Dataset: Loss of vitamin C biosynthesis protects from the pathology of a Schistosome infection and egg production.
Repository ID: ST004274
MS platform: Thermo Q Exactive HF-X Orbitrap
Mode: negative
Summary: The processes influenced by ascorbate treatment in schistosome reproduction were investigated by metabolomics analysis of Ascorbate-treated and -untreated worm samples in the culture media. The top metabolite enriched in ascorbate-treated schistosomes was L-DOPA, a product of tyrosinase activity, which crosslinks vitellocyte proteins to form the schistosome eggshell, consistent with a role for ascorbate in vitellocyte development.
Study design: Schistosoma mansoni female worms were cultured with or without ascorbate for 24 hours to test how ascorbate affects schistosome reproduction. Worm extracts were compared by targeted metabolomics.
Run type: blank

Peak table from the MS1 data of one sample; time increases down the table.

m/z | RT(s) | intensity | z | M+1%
321.004 | 427 | 5.2e5 | - | -
282.034 | 427 | 3.7e5 | - | -
119.011 | 427 | 2.0e5 | - | -
463.093 | 427 | 1.3e5 | - | -
366.974 | 427 | 1.2e5 | - | -
360.705 | 427 | 1.2e5 | - | -
89.009 | 427 | 1.1e5 | - | -
241.081 | 427 | 1.1e5 | - | -
174.832 | 427 | 1.0e5 | - | -
265.148 | 427 | 9.0e4 | - | -
217.011 | 427 | 8.2e4 | - | -
179.014 | 427 | 8.1e4 | - | -
215.027 | 429 | 1.1e6 | - | -
225.421 | 429 | 2.4e5 | - | -
227.104 | 429 | 2.2e5 | - | -
118.969 | 429 | 2.0e5 | - | -
255.157 | 429 | 1.9e5 | - | -
252.109 | 429 | 1.7e5 | - | -
79.957 | 429 | 1.6e5 | - | -
232.979 | 429 | 1.5e5 | - | -
154.966 | 429 | 1.5e5 | - | -
202.083 | 429 | 1.0e5 | - | -
172.958 | 430 | 1.0e6 | - | -
369.121 | 430 | 7.0e5 | - | -
116.972 | 430 | 6.0e5 | - | -
232.925 | 430 | 4.7e5 | - | -
94.997 | 430 | 4.6e5 | - | -
95.980 | 430 | 3.7e5 | - | -
205.053 | 430 | 2.8e5 | - | -
154.947 | 430 | 2.3e5 | - | -
210.842 | 430 | 1.9e5 | - | -
152.939 | 430 | 1.9e5 | - | -
297.153 | 430 | 1.6e5 | - | -
169.993 | 430 | 1.1e5 | - | -
168.858 | 430 | 1.1e5 | - | -
174.955 | 430 | 8.1e4 | - | -
137.987 | 431 | 6.2e5 | - | -
332.147 | 431 | 5.2e5 | - | -
344.731 | 431 | 9.6e4 | - | -
168.914 | 431 | 7.4e4 | - | -
215.038 | 432 | 7.2e5 | - | -
235.094 | 432 | 4.0e5 | - | -
119.037 | 432 | 3.6e5 | - | -
161.057 | 432 | 3.4e5 | - | -
185.118 | 432 | 2.9e5 | - | -
146.867 | 432 | 1.4e5 | - | -
239.060 | 432 | 1.3e5 | - | -
218.040 | 432 | 1.2e5 | - | -
156.067 | 432 | 8.8e4 | - | -
276.932 | 432 | 8.5e4 | - | -
126.019 | 432 | 7.9e4 | - | -
119.011 | 433 | 2.0e5 | - | -
215.046 | 433 | 1.0e5 | - | -
287.089 | 433 | 7.0e4 | - | -
255.237 | 434 | 4.9e5 | - | -
284.775 | 434 | 3.6e5 | - | -
342.734 | 434 | 1.8e5 | - | -
253.217 | 434 | 1.5e5 | - | -
198.954 | 434 | 1.2e5 | - | -
238.108 | 434 | 1.1e5 | - | -
358.708 | 434 | 1.0e5 | - | -
283.191 | 434 | 9.7e4 | - | -
145.087 | 434 | 7.2e4 | - | -
130.062 | 435 | 2.7e5 | - | -
226.816 | 435 | 1.9e5 | - | -
255.309 | 435 | 1.9e5 | - | -
270.798 | 435 | 1.7e5 | - | -
176.056 | 435 | 1.6e5 | - | -
255.225 | 435 | 1.6e5 | - | -
155.038 | 435 | 1.5e5 | - | -
332.916 | 435 | 1.0e5 | - | -
288.769 | 435 | 8.7e4 | - | -
130.051 | 437 | 5.5e5 | - | -
187.098 | 437 | 4.9e5 | - | -
361.007 | 437 | 3.5e5 | - | -
215.050 | 437 | 1.4e5 | - | -
360.011 | 437 | 1.1e5 | - | -
267.096 | 437 | 9.2e4 | - | -
323.079 | 438 | 6.6e5 | - | -
216.972 | 438 | 3.6e5 | - | -
286.772 | 438 | 2.3e5 | - | -
152.884 | 438 | 2.2e5 | - | -
282.778 | 438 | 2.2e5 | - | -
259.105 | 438 | 1.8e5 | - | -
293.010 | 438 | 1.7e5 | - | -
119.032 | 438 | 1.5e5 | - | -
215.020 | 438 | 1.4e5 | - | -
367.111 | 439 | 6.7e5 | - | -
547.168 | 439 | 5.1e5 | 1 | 31
217.090 | 439 | 4.6e5 | - | -
215.052 | 439 | 2.8e5 | - | -
225.419 | 439 | 2.6e5 | - | -
322.083 | 439 | 2.0e5 | - | -
302.746 | 439 | 1.7e5 | - | -
298.752 | 439 | 1.6e5 | - | -
215.044 | 439 | 1.6e5 | - | -
290.088 | 439 | 1.5e5 | - | -
427.061 | 439 | 1.3e5 | - | -
413.168 | 439 | 1.3e5 | - | -
191.056 | 439 | 9.6e4 | - | -
